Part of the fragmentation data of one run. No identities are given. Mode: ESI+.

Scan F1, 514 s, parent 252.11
{"productMz": [59.0494, 73.0282, 81.0695, 86.0597, 95.0851, 98.0600, 98.9843, 100.0754, 101.0595, 104.0704, 107.0853, 109.1010, 111.0803, 113.0598, 121.1010, 123.0414, 123.0802, 128.0705, 135.1171, 136.0619, 146.0809, 148.0775, 175.1483, 193.0846, 193.1224, 195.1006, 204.1037, 211.9769],
 "ab": [79, 10, 10, 9, 24, 9, 10, 11, 13, 80, 11, 10, 10, 13, 11, 11, 34, 34, 11, 10, 100, 13, 11, 10, 14, 25, 22, 89]}

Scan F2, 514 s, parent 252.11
{"productMz": [56.0497, 57.0701, 59.0493, 69.0697, 83.0854, 91.0541, 95.0853, 98.9842, 104.0705, 109.1012, 113.0597, 119.0855, 123.0414, 123.0801, 128.0706, 135.0805, 136.0619, 146.0811, 148.0771, 167.0550, 175.1121, 175.1480, 193.0844, 195.1012, 204.1046, 210.9787, 211.9768, 235.1338],
 "ab": [10, 10, 61, 9, 11, 11, 22, 11, 69, 11, 12, 10, 22, 42, 25, 10, 18, 100, 10, 10, 10, 9, 11, 24, 9, 9, 52, 21]}

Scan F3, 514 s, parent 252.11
{"productMz": [57.0337, 59.0494, 69.0697, 85.0757, 87.0439, 95.0852, 98.0599, 104.0706, 107.0854, 109.1010, 111.0801, 113.0594, 121.1012, 123.0417, 123.0804, 125.0959, 128.0705, 135.0800, 135.1165, 137.0959, 146.0810, 148.0775, 149.1324, 175.1113, 175.1484, 195.1010, 211.9776, 235.1326],
 "ab": [8, 54, 11, 9, 10, 10, 10, 65, 9, 26, 9, 20, 9, 9, 36, 22, 32, 9, 10, 19, 100, 21, 9, 8, 9, 22, 75, 28]}

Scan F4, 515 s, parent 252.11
{"productMz": [57.0700, 59.0494, 59.0604, 81.0695, 95.0853, 97.0646, 104.0704, 107.0857, 109.1016, 111.0439, 113.0595, 115.0754, 121.1010, 123.0414, 123.0804, 128.0704, 133.1010, 135.1166, 136.0615, 146.0808, 148.0771, 193.0846, 193.1228, 195.1005, 197.1176, 204.1042, 211.9766, 235.1329],
 "ab": [19, 72, 11, 11, 22, 10, 67, 9, 19, 10, 12, 9, 8, 25, 40, 35, 21, 9, 9, 83, 12, 20, 10, 28, 10, 11, 100, 22]}

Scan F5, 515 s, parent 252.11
{"productMz": [57.0701, 59.0494, 73.0282, 93.0694, 95.0851, 98.0598, 98.9842, 100.0756, 104.0706, 109.1009, 111.0437, 113.0596, 119.0854, 123.0419, 123.0802, 123.1165, 128.0706, 137.0965, 146.0810, 148.0767, 167.0561, 175.1481, 193.0837, 193.1227, 195.1003, 210.9817, 211.9767, 235.1325],
 "ab": [9, 54, 11, 8, 11, 9, 8, 9, 73, 9, 9, 8, 8, 9, 28, 8, 33, 8, 100, 8, 9, 7, 9, 9, 25, 7, 58, 28]}

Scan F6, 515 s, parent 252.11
{"productMz": [59.0494, 87.0439, 95.0856, 98.0602, 98.9837, 104.0705, 109.0649, 109.1010, 113.0596, 121.1007, 123.0415, 123.0802, 123.1166, 128.0706, 135.0799, 135.1170, 136.0621, 146.0811, 147.1168, 148.0776, 173.1324, 175.1124, 193.0848, 195.1017, 204.1038, 210.9813, 211.9770, 235.1331],
 "ab": [70, 9, 11, 9, 11, 83, 10, 12, 24, 9, 27, 37, 11, 39, 11, 25, 10, 100, 10, 26, 10, 10, 9, 32, 27, 11, 72, 45]}

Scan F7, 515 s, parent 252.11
{"productMz": [59.0494, 73.0284, 95.0853, 98.0599, 103.0388, 104.0705, 107.0851, 109.1013, 113.0594, 121.1008, 123.0416, 123.0801, 123.1164, 125.0597, 125.0966, 128.0704, 135.1167, 136.0618, 146.0810, 148.0776, 149.0960, 193.0838, 193.1222, 195.1005, 204.1037, 210.9811, 211.9774, 235.1332],
 "ab": [82, 15, 24, 10, 11, 78, 12, 13, 25, 14, 12, 40, 10, 11, 12, 38, 12, 12, 100, 25, 13, 12, 21, 13, 13, 11, 64, 42]}

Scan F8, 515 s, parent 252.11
{"productMz": [59.0494, 73.0283, 95.0854, 98.9839, 103.0389, 104.0706, 107.0853, 109.1010, 113.0597, 117.0910, 119.0854, 123.0414, 123.0803, 125.0593, 125.0955, 128.0705, 135.1169, 137.0960, 146.0811, 148.0772, 167.0555, 175.1114, 193.0837, 195.1009, 197.1176, 204.1036, 211.9767, 235.1319],
 "ab": [69, 11, 27, 14, 11, 100, 12, 15, 11, 11, 24, 15, 27, 10, 10, 43, 11, 14, 91, 14, 24, 12, 11, 44, 24, 26, 78, 48]}

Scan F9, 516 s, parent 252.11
{"productMz": [56.0497, 59.0494, 59.0605, 73.0282, 81.0698, 83.0854, 95.0857, 98.9839, 100.0750, 104.0706, 109.1012, 113.0598, 121.1012, 123.0418, 123.0803, 128.0703, 135.1168, 137.0958, 146.0811, 148.0774, 175.1120, 193.0846, 193.1228, 195.1012, 204.1033, 211.9773, 233.1309, 235.1327],
 "ab": [13, 81, 10, 12, 12, 20, 11, 11, 17, 57, 24, 13, 13, 22, 34, 27, 11, 13, 100, 26, 21, 21, 13, 24, 29, 68, 18, 58]}

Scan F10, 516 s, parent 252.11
{"productMz": [56.0497, 57.0701, 59.0493, 81.0697, 89.0593, 95.0854, 98.9840, 100.0754, 104.0705, 109.1011, 113.0595, 117.0912, 121.1011, 123.0414, 123.0804, 128.0705, 135.1171, 137.0959, 146.0810, 148.0774, 167.0549, 175.1122, 193.1224, 195.1011, 204.1033, 210.9805, 211.9772, 235.1323],
 "ab": [13, 11, 82, 11, 11, 25, 13, 10, 87, 23, 22, 21, 11, 21, 44, 27, 13, 10, 100, 26, 12, 11, 22, 38, 11, 22, 94, 73]}

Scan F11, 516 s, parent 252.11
{"productMz": [56.0495, 57.0337, 59.0493, 73.0283, 86.0599, 89.0596, 95.0854, 98.0599, 98.9840, 104.0705, 109.1011, 113.0593, 123.0419, 123.0801, 125.0962, 128.0703, 133.1010, 136.0613, 146.0811, 148.0771, 175.1117, 193.0846, 195.1011, 204.1042, 210.9810, 211.9774, 233.1308, 235.1337],
 "ab": [12, 9, 72, 10, 11, 9, 22, 11, 11, 94, 10, 10, 12, 36, 11, 36, 10, 9, 100, 33, 10, 12, 23, 23, 14, 68, 11, 45]}

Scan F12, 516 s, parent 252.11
{"productMz": [56.0496, 57.0701, 59.0494, 81.0697, 95.0856, 98.0598, 104.0706, 109.1011, 113.0595, 117.0906, 123.0414, 123.0803, 123.1163, 124.0866, 128.0705, 135.0807, 135.1165, 136.0615, 146.0811, 148.0774, 167.0554, 175.1122, 193.0839, 193.1229, 195.1016, 204.1052, 211.9780, 235.1320],
 "ab": [19, 8, 56, 11, 11, 9, 72, 20, 10, 9, 21, 33, 9, 9, 25, 8, 8, 20, 100, 28, 22, 10, 12, 10, 23, 14, 56, 52]}

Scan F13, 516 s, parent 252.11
{"productMz": [56.0496, 59.0494, 81.0699, 95.0855, 98.0598, 98.9839, 101.0595, 104.0705, 107.0850, 109.1012, 119.0852, 123.0415, 123.0801, 125.0955, 128.0703, 136.0618, 137.0952, 146.0809, 148.0767, 167.0557, 175.1123, 193.0842, 193.1227, 195.1010, 204.1036, 210.9803, 211.9762, 235.1323],
 "ab": [9, 55, 8, 11, 9, 8, 7, 65, 16, 25, 9, 20, 33, 9, 30, 8, 8, 100, 25, 10, 8, 11, 8, 25, 10, 10, 38, 50]}

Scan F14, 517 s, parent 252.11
{"productMz": [56.0496, 59.0494, 73.0283, 81.0696, 87.0441, 95.0854, 98.0599, 100.0755, 101.0599, 104.0706, 109.1012, 121.1006, 123.0415, 123.0803, 128.0706, 136.0619, 137.0590, 137.0958, 146.0812, 148.0774, 165.0901, 167.0556, 175.1478, 193.1221, 195.1013, 204.1035, 211.9776, 235.1333],
 "ab": [8, 67, 10, 10, 9, 30, 9, 10, 9, 78, 22, 11, 13, 34, 38, 9, 9, 9, 100, 25, 9, 20, 12, 12, 32, 21, 48, 50]}

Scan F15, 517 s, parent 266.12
{"productMz": [69.0699, 72.0443, 73.0283, 81.0700, 83.0853, 89.0596, 95.0854, 98.9840, 100.0755, 104.0706, 109.0645, 109.1010, 113.0594, 121.1010, 122.0811, 123.0802, 123.1166, 125.0961, 132.0654, 133.0858, 134.0806, 135.1164, 137.0960, 144.0629, 159.1162, 198.0078, 209.1168, 226.0013],
 "ab": [11, 11, 68, 11, 11, 100, 33, 33, 57, 12, 12, 34, 14, 29, 14, 37, 14, 11, 75, 48, 11, 11, 15, 60, 11, 13, 18, 33]}

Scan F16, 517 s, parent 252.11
{"productMz": [56.0497, 57.0337, 59.0494, 73.0284, 87.0439, 95.0853, 100.0756, 104.0705, 109.1012, 113.0594, 121.1013, 123.0414, 123.0803, 123.1165, 128.0701, 135.0804, 137.0590, 137.0963, 146.0810, 148.0778, 167.0557, 175.1481, 193.0843, 193.1228, 195.1013, 204.1038, 211.9772, 235.1336],
 "ab": [11, 11, 81, 10, 13, 13, 14, 92, 27, 24, 14, 14, 39, 23, 30, 12, 13, 14, 100, 14, 13, 12, 25, 14, 12, 12, 81, 46]}

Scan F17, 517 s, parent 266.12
{"productMz": [70.0649, 73.0282, 89.0596, 95.0856, 98.9841, 100.0756, 101.0596, 104.0708, 109.0650, 109.1012, 113.0597, 122.0811, 123.0420, 123.0804, 123.1165, 132.0655, 133.0858, 135.0809, 137.0962, 144.0631, 159.1166, 169.0853, 178.9025, 189.1280, 198.0063, 203.1435, 209.1168, 226.0018],
 "ab": [15, 58, 100, 32, 42, 42, 10, 18, 11, 48, 18, 20, 15, 19, 11, 67, 47, 11, 13, 50, 11, 16, 15, 12, 11, 12, 20, 47]}

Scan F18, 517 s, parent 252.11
{"productMz": [56.0497, 57.0337, 59.0493, 69.0699, 73.0283, 95.0853, 98.0600, 98.9842, 104.0705, 109.1011, 111.0437, 113.0595, 121.1008, 123.0419, 123.0802, 125.0964, 128.0705, 133.1013, 135.0802, 137.0959, 146.0812, 148.0771, 177.0903, 195.1012, 204.1039, 211.9769, 235.1326, 235.1688],
 "ab": [12, 14, 72, 24, 13, 30, 12, 13, 83, 29, 12, 27, 31, 13, 41, 13, 49, 13, 26, 27, 100, 28, 12, 33, 16, 61, 64, 13]}

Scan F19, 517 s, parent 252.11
{"productMz": [56.0498, 59.0494, 59.0605, 73.0283, 95.0856, 100.0756, 103.0392, 104.0704, 109.1015, 113.0596, 121.1011, 123.0419, 123.0804, 128.0708, 133.1012, 135.1165, 146.0809, 148.0774, 175.1126, 187.1489, 189.1276, 193.0854, 193.1225, 195.1012, 204.1053, 210.9814, 211.9767, 235.1345],
 "ab": [8, 62, 11, 9, 13, 13, 8, 88, 13, 12, 11, 28, 32, 46, 11, 8, 100, 23, 21, 9, 8, 13, 25, 13, 24, 10, 81, 41]}

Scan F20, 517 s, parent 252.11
{"productMz": [59.0493, 69.0697, 73.0284, 89.0595, 95.0853, 98.0601, 98.9839, 101.0597, 104.0706, 107.0857, 109.0648, 109.1011, 123.0421, 123.0800, 128.0706, 135.0803, 135.1166, 136.0621, 137.0960, 146.0811, 148.0772, 175.1483, 193.0852, 195.1010, 204.1033, 210.9805, 211.9774, 235.1331],
 "ab": [55, 8, 11, 9, 9, 8, 11, 8, 82, 10, 8, 8, 12, 40, 29, 7, 10, 11, 10, 100, 27, 7, 8, 13, 18, 7, 60, 36]}

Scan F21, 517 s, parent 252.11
{"productMz": [57.0699, 59.0494, 73.0282, 81.0698, 83.0854, 95.0851, 98.0599, 98.9841, 104.0704, 109.1004, 111.0440, 113.0593, 121.1014, 123.0421, 123.0803, 123.1164, 128.0703, 136.0615, 146.0810, 148.0770, 167.0551, 175.1123, 193.1224, 195.1006, 197.1174, 204.1033, 211.9764, 235.1332],
 "ab": [15, 74, 13, 12, 11, 25, 12, 15, 97, 12, 11, 11, 11, 15, 35, 11, 40, 13, 100, 28, 13, 13, 13, 27, 13, 26, 59, 38]}

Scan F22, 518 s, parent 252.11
{"productMz": [57.0700, 59.0493, 73.0283, 81.0696, 95.0854, 97.0646, 104.0705, 107.0852, 109.1010, 111.0802, 113.0597, 119.0857, 121.1009, 122.0811, 123.0415, 123.0802, 128.0708, 135.0806, 136.0616, 146.0810, 148.0775, 165.0901, 167.0551, 193.1219, 195.1008, 204.1044, 211.9772, 235.1335],
 "ab": [10, 72, 20, 8, 20, 9, 74, 10, 22, 8, 9, 11, 9, 8, 8, 24, 42, 9, 10, 100, 22, 8, 9, 12, 22, 22, 42, 22]}

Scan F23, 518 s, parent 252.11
{"productMz": [59.0494, 73.0283, 89.0596, 95.0854, 100.0758, 104.0707, 109.1010, 113.0592, 121.1009, 123.0416, 123.0799, 125.0597, 128.0708, 133.1013, 135.0802, 135.1166, 136.0616, 146.0810, 148.0775, 149.0447, 193.0849, 193.1225, 195.1016, 197.1175, 204.1034, 211.9772, 235.1340, 235.1698],
 "ab": [74, 11, 11, 25, 22, 82, 26, 26, 27, 27, 41, 12, 33, 11, 13, 14, 11, 100, 29, 11, 11, 10, 36, 10, 23, 73, 25, 13]}

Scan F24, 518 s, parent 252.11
{"productMz": [59.0493, 59.0605, 83.0858, 95.0854, 97.0646, 98.0599, 98.9839, 104.0705, 107.0854, 109.1010, 113.0594, 121.1012, 123.0416, 123.0804, 123.1170, 128.0703, 135.1169, 136.0618, 146.0811, 148.0774, 175.1116, 193.0842, 195.1015, 197.1179, 204.1039, 211.9768, 233.1534, 235.1325],
 "ab": [70, 12, 10, 24, 14, 10, 12, 100, 13, 14, 27, 10, 32, 39, 10, 35, 10, 10, 100, 29, 10, 25, 37, 11, 27, 68, 9, 28]}

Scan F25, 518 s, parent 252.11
{"productMz": [56.0496, 59.0494, 59.0605, 73.0284, 81.0697, 98.9841, 101.0596, 104.0706, 107.0852, 109.1010, 113.0593, 119.0850, 121.1010, 123.0416, 123.0798, 128.0706, 135.1164, 137.0589, 146.0811, 148.0775, 167.0555, 193.0848, 193.1226, 195.1014, 197.1173, 204.1041, 211.9769, 235.1326],
 "ab": [10, 59, 9, 12, 12, 19, 10, 79, 9, 22, 10, 10, 20, 11, 21, 27, 11, 11, 100, 20, 19, 13, 10, 10, 10, 11, 54, 9]}

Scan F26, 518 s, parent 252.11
{"productMz": [56.0497, 59.0494, 73.0284, 87.0438, 93.0700, 95.0855, 98.0598, 98.9842, 100.0755, 101.0597, 104.0706, 109.1010, 113.0593, 123.0802, 128.0701, 135.1165, 136.0617, 137.0962, 146.0810, 148.0771, 151.1110, 167.0553, 193.0838, 193.1225, 195.1014, 204.1033, 211.9767, 235.1324],
 "ab": [9, 56, 8, 9, 9, 22, 12, 9, 10, 9, 70, 9, 8, 25, 42, 8, 20, 12, 100, 23, 8, 20, 11, 9, 10, 23, 61, 11]}

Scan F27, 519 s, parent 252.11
{"productMz": [59.0494, 73.0283, 81.0696, 87.0441, 95.0854, 98.0598, 100.0756, 101.0597, 103.0389, 104.0705, 113.0591, 121.1009, 123.0419, 123.0802, 124.0858, 128.0706, 135.0804, 135.1165, 137.0958, 146.0809, 148.0775, 167.0558, 193.0845, 195.1017, 204.1038, 210.9806, 211.9765, 235.1337],
 "ab": [73, 12, 12, 10, 28, 15, 13, 11, 9, 88, 21, 10, 12, 34, 9, 33, 13, 12, 11, 100, 26, 15, 23, 22, 32, 13, 68, 15]}

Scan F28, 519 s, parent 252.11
{"productMz": [56.0496, 59.0494, 73.0283, 81.0696, 83.0852, 95.0853, 97.0645, 98.0598, 101.0596, 104.0704, 109.1012, 111.0438, 113.0591, 117.0908, 123.0414, 123.0802, 128.0705, 135.0799, 136.0616, 137.0956, 146.0808, 148.0773, 193.0835, 193.1227, 195.1014, 204.1038, 211.9771, 235.1322],
 "ab": [13, 79, 11, 11, 10, 22, 9, 12, 11, 89, 13, 10, 12, 12, 23, 35, 51, 11, 12, 9, 100, 27, 12, 13, 15, 14, 63, 11]}

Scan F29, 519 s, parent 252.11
{"productMz": [57.0337, 59.0494, 69.0698, 81.0698, 83.0853, 95.0854, 97.0641, 98.9839, 101.0596, 104.0706, 109.1013, 113.0596, 121.1011, 123.0804, 123.1168, 128.0704, 135.0803, 135.1169, 137.0962, 146.0811, 148.0763, 193.0842, 193.1231, 195.1015, 197.1181, 204.1043, 211.9769, 235.1708],
 "ab": [12, 96, 12, 12, 12, 16, 12, 14, 25, 84, 13, 12, 13, 46, 12, 57, 12, 12, 15, 100, 15, 13, 13, 28, 11, 11, 81, 14]}

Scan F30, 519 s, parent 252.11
{"productMz": [57.0338, 59.0494, 81.0697, 89.0596, 95.0854, 97.0644, 98.9839, 104.0705, 109.1010, 113.0596, 123.0414, 123.0802, 128.0704, 133.1011, 136.0616, 146.0811, 148.0772, 149.0458, 167.0553, 175.1118, 193.0843, 193.1222, 195.1012, 197.1170, 204.1037, 211.9768, 235.1330, 235.1691],
 "ab": [9, 55, 12, 8, 20, 10, 12, 55, 9, 24, 21, 38, 26, 9, 9, 100, 20, 10, 12, 9, 18, 9, 9, 8, 9, 43, 21, 9]}

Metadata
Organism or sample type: Xenopus laevis
Instrument: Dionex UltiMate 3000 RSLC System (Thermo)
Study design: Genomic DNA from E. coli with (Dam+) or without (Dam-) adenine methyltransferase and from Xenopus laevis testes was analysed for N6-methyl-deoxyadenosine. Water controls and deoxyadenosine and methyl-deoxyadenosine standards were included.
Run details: material: testes genomic DNA
Study: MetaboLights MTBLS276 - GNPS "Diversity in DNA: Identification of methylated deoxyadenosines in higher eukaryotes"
